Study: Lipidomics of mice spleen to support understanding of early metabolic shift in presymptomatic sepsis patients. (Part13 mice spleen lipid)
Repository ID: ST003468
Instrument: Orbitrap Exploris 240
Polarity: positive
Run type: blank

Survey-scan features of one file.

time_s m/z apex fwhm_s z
267 549.150 1.8e5 5 1
267 817.609 1.3e5 48 3
268 552.197 1.7e5 5 1
268 836.958 1.1e5 52 -
269 779.586 5.0e4 13 -
271 829.583 1.8e5 5 1
271 857.615 5.7e4 5 -
271 843.602 5.7e4 4 -
272 798.598 9.7e4 51 -
272 858.619 5.1e4 3 -
274 836.625 8.3e4 42 -
278 617.466 6.8e4 24 -
280 836.199 9.3e4 22 1
282 856.640 1.1e5 40 -
284 579.362 5.1e4 40 -
285 875.987 9.9e4 23 -
285 855.971 9.8e4 33 3
285 639.398 5.4e4 19 -
285 551.345 4.9e4 15 -
285 646.988 4.9e4 25 -
286 632.227 5.1e4 17 -
286 869.147 5.4e4 17 -
286 498.452 4.9e4 40 -
286 811.105 4.9e4 25 -
287 832.295 1.5e5 5 1
287 741.195 1.1e5 4 1
287 797.162 8.7e4 5 1
287 804.188 6.1e4 5 -
287 661.248 5.6e4 49 -
287 541.450 4.8e4 31 -
288 661.496 1.1e5 28 -
288 676.010 5.8e4 21 -
288 821.279 5.4e4 36 -
288 898.169 4.8e4 61 -
288 646.738 7.9e4 9 -
288 856.974 6.5e4 36 -
288 632.478 5.3e4 5 -
288 306.872 4.8e4 56 -
289 880.262 5.1e4 7 1
289 835.293 5.0e4 5 -
289 636.479 4.9e4 13 -
290 640.195 1.5e5 5 1
291 477.302 6.7e4 23 2
292 875.318 7.8e4 23 -
297 837.629 4.9e4 11 -
297 895.339 7.9e4 33 -
299 537.313 7.5e4 5 1
301 686.180 8.6e4 6 -
301 675.759 6.9e4 33 -
301 915.016 5.5e4 40 -
301 895.000 1.0e5 41 -
302 875.652 1.1e5 42 -
305 894.666 8.5e4 39 -
305 876.321 5.7e4 40 -
309 720.539 5.2e4 7 -
310 818.240 5.3e4 7 1
313 928.250 5.6e4 5 1
313 690.269 7.2e4 25 -
314 895.669 5.6e4 46 -
314 743.541 4.8e4 17 -
316 447.346 6.4e4 114 -
317 675.508 6.4e4 35 -
319 914.013 7.0e4 21 -
321 462.147 1.9e5 8 1
322 914.682 8.5e4 34 -
322 933.360 6.9e4 31 -
323 745.878 5.3e4 12 3
324 425.364 5.6e4 124 -
325 631.895 5.0e4 11 -
326 914.347 9.3e4 32 -
326 933.695 8.7e4 33 3
326 623.168 8.6e4 5 1
326 729.033 5.5e4 6 -
327 668.226 5.7e4 7 1
327 738.540 5.6e4 19 -
327 745.710 5.6e4 15 -
329 690.498 5.0e4 6 -
329 690.018 4.9e4 27 -
330 705.031 7.5e4 32 -
331 704.779 7.9e4 17 -
331 738.373 5.9e4 7 3
333 755.384 4.9e4 4 -
335 953.377 8.0e4 17 -
335 731.203 6.6e4 5 -
336 731.035 5.5e4 30 -
336 724.039 5.4e4 37 -
337 687.507 4.9e4 19 -
337 748.045 4.8e4 17 -
338 755.718 5.0e4 13 -
340 748.543 6.6e4 44 -
342 765.391 6.9e4 7 -
342 748.214 4.9e4 27 -
343 836.216 5.5e4 66 -
343 636.479 5.2e4 26 -
343 740.876 7.9e4 12 -
343 953.710 6.9e4 11 -
344 723.864 5.4e4 19 -
345 714.215 1.1e5 10 1
345 719.290 8.7e4 15 2
345 972.389 7.2e4 32 -
